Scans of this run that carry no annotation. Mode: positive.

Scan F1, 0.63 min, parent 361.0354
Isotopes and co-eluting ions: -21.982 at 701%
strong [over 25%]: 161.8853,163.0175,167.0773,311.3110,330.9305.

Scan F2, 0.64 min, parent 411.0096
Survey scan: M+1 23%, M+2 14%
strong [over 25%]: 104.9926,247.0027. weak [up to 25%]: 113.9365,115.0519,167.8593,205.8007,233.2896.

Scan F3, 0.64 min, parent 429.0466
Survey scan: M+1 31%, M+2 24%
strong [over 25%]: 57.0332,91.0578,100.0216,288.2637.

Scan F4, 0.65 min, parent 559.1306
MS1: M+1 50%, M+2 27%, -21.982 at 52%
strong [over 25%]: 71.0533,124.9963,442.7100,559.1290.

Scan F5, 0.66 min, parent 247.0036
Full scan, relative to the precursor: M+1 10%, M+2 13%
strong [over 25%]: 104.9927.

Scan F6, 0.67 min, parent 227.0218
strong [over 25%]: 62.9826,144.0321. weak [up to 25%]: 77.9180,121.0167,139.0272,162.0431,163.0636,167.0551,181.0738,227.0204.

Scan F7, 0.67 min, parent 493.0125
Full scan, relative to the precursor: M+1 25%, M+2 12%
strong [over 25%]: 104.9926,247.0042. weak [up to 25%]: 64.0090,128.0789,186.9951.

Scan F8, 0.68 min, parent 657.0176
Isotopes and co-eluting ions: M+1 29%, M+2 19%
strong [over 25%]: 95.1294,104.9929,123.1129,148.9028,247.0017,427.0008.

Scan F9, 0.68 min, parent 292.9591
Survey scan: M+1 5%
strong [over 25%]: 128.9536. weak [up to 25%]: 231.1881.

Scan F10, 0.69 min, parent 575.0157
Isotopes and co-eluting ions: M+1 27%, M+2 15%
strong [over 25%]: 66.0869,87.9832,92.9584,104.9930,121.0323,124.9272,142.9363,218.2556,247.0023,270.7468,324.8436,329.0062.

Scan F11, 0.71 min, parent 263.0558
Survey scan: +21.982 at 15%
strong [over 25%]: 104.9926,119.0191,137.0295,161.0659,179.0764,263.0556. weak [up to 25%]: 193.9717.

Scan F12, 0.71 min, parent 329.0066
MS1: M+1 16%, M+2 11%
strong [over 25%]: 104.9927. weak [up to 25%]: 247.0038.

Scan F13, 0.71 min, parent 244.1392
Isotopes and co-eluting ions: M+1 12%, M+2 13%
strong [over 25%]: 119.0191,137.0295,142.0349,161.0658,179.0762. weak [up to 25%]: 101.0090,160.0453,184.0819.

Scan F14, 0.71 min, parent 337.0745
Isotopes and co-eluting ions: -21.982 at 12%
strong [over 25%]: 337.0747. weak [up to 25%]: 56.2546,68.9087,76.6558,92.1556,105.5697,135.0693,155.6706.

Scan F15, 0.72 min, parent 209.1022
strong [over 25%]: 135.0803,167.0553. weak [up to 25%]: 62.9542,112.1378,134.0866,149.0238,149.0445,209.1011.

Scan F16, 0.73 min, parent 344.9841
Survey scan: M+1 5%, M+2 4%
strong [over 25%]: 104.9927. weak [up to 25%]: 261.0302,262.9809,279.9270.

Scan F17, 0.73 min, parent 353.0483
strong [over 25%]: 94.5117,128.9537. weak [up to 25%]: 50.8118,52.1316,55.3695,61.6034,68.4924,74.4166,89.2380,118.4938,131.0172,256.7279.

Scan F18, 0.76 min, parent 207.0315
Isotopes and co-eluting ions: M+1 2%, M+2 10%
strong [over 25%]: 120.0209,142.0350,143.0366,145.8905,161.0471. weak [up to 25%]: 62.0503,64.9779,95.0887,160.0447.

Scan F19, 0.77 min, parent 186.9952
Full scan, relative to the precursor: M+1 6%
strong [over 25%]: 104.9927.

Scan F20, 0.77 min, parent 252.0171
strong [over 25%]: 57.7973,59.3728,64.3841,69.8288,90.4208,138.3696,145.3853,157.5308,169.7152,229.0018,235.9867,247.0121.

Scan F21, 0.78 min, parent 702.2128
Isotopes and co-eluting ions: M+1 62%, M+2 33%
strong [over 25%]: 58.0805,64.0635,91.0579,208.9499,281.8255,394.2525.

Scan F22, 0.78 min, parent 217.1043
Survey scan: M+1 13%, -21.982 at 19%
strong [over 25%]: 217.1048. weak [up to 25%]: 51.0781,60.6424,73.2275,88.9284,104.2664.

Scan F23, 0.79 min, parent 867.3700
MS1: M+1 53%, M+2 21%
strong [over 25%]: 453.1674. weak [up to 25%]: 93.0408,94.9183,119.8425,335.7722,675.8130.

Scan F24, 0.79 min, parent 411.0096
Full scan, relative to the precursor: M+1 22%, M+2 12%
strong [over 25%]: 104.9928,247.0035. weak [up to 25%]: 54.3393,56.1917,184.2297.

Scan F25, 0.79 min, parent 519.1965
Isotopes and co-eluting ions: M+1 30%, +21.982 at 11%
strong [over 25%]: 437.1915. weak [up to 25%]: 167.0554,208.9073,299.0638,506.5845.

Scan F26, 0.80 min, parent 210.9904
strong [over 25%]: 51.7693,55.1302,74.7375,84.7127,113.7932,142.7324,169.0351,169.0520,181.7102,182.5411.

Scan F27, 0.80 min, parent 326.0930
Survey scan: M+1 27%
strong [over 25%]: 95.8551,261.0299. weak [up to 25%]: 79.9050,160.8522.

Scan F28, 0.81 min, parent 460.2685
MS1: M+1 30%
strong [over 25%]: 119.0857,135.0805. weak [up to 25%]: 81.0342.

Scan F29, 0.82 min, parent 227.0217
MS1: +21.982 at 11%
strong [over 25%]: 62.9825,121.0162,139.0272,144.0323,162.0423,163.0637,227.0218. weak [up to 25%]: 77.9509,89.9818,167.0544,181.0743,194.0757.

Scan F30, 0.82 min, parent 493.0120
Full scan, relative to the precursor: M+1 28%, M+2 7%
strong [over 25%]: 104.9928,150.0659,170.6555,247.0045. weak [up to 25%]: 70.7904,71.4698,79.8220,103.3328,103.3408,124.4201,134.7068,143.5546,201.2987,233.4014.

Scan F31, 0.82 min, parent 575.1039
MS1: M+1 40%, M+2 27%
strong [over 25%]: 111.8574,151.8562,247.0050,317.3613,381.2300,481.8461,505.8704,545.1710.

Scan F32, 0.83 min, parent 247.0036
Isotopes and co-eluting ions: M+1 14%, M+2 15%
strong [over 25%]: 104.9927. weak [up to 25%]: 124.0870,195.0802.

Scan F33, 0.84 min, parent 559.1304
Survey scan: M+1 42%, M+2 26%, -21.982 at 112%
strong [over 25%]: 55.0013,67.9048,69.9950,225.8487,559.1295.

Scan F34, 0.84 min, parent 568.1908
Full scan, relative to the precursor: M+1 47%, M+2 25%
strong [over 25%]: 116.0169,164.1965,180.7922,183.1707,546.8424.

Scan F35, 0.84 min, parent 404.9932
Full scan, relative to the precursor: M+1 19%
strong [over 25%]: 52.2241,56.3614,58.6160,63.5217,63.9813,122.2382,129.7103,146.3861,153.3659,293.1488.

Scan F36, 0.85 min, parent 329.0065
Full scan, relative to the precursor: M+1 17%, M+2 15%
strong [over 25%]: 104.9927. weak [up to 25%]: 247.0042,314.1441.

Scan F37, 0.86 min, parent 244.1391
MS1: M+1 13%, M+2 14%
strong [over 25%]: 119.0191,137.0295,142.0348,160.0456,161.0658,179.0763. weak [up to 25%]: 101.0091.

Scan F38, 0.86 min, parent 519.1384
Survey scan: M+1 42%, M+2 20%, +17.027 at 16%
strong [over 25%]: 142.0560,167.0551,237.0040,246.1839,299.0632,437.1922.

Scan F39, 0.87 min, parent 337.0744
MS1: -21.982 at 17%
strong [over 25%]: 337.0748. weak [up to 25%]: 82.8782,91.1246,294.2938.

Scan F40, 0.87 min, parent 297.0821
strong [over 25%]: 283.0302. weak [up to 25%]: 73.0477,91.0579,225.0433,256.2631,266.9984,281.0248,281.0509.

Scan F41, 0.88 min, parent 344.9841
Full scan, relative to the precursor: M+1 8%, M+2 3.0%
strong [over 25%]: 104.9928,261.0304,262.9810. weak [up to 25%]: 55.2926,56.3213,59.2594,61.4181,71.3998,73.5056,88.6525,111.5970,138.3769,141.3499,294.5044.

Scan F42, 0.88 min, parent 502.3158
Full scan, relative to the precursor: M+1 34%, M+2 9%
strong [over 25%]: 88.1127. weak [up to 25%]: 74.9239,125.1381,153.1052,156.8407,185.8022,339.1938.

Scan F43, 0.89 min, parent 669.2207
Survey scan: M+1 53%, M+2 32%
strong [over 25%]: 59.0610,90.0719,246.9688,288.3053,307.0610.

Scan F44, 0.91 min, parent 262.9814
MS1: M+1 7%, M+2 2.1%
strong [over 25%]: 104.9926,119.0193,137.0297,161.0660,179.0764. weak [up to 25%]: 54.0479,141.9382,161.0410.

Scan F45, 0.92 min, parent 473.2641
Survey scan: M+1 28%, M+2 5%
strong [over 25%]: 59.0613.

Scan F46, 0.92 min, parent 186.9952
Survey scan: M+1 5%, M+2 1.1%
strong [over 25%]: 104.9927.

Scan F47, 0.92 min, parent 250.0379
strong [over 25%]: 55.0652,176.9462,229.0004,247.0113.

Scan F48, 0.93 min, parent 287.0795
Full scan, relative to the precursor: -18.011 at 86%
strong [over 25%]: 51.0639,65.9238,110.1080,147.1893,159.1666,204.9940,227.0209.

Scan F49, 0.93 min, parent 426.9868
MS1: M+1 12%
strong [over 25%]: 65.3884,104.9927,156.5158,157.5421,173.0285,182.8810,308.5329,402.5003.

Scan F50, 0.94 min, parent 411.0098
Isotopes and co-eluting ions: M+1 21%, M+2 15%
strong [over 25%]: 104.9928,247.0040. weak [up to 25%]: 66.0483,74.9341,128.0807,203.8712.

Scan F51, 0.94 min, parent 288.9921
strong [over 25%]: 64.9781,104.9928,206.9917. weak [up to 25%]: 69.9800,112.9981,139.1274.

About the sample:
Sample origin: Homo sapiens
MS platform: Thermo Scientific Q Exactive Orbitrap
Time: 1 month after transplantation
Clinical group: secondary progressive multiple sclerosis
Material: cerebrospinal fluid
Treatment: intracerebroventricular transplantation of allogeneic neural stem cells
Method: lipidomics positive mode
Run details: time group: FU1
Title: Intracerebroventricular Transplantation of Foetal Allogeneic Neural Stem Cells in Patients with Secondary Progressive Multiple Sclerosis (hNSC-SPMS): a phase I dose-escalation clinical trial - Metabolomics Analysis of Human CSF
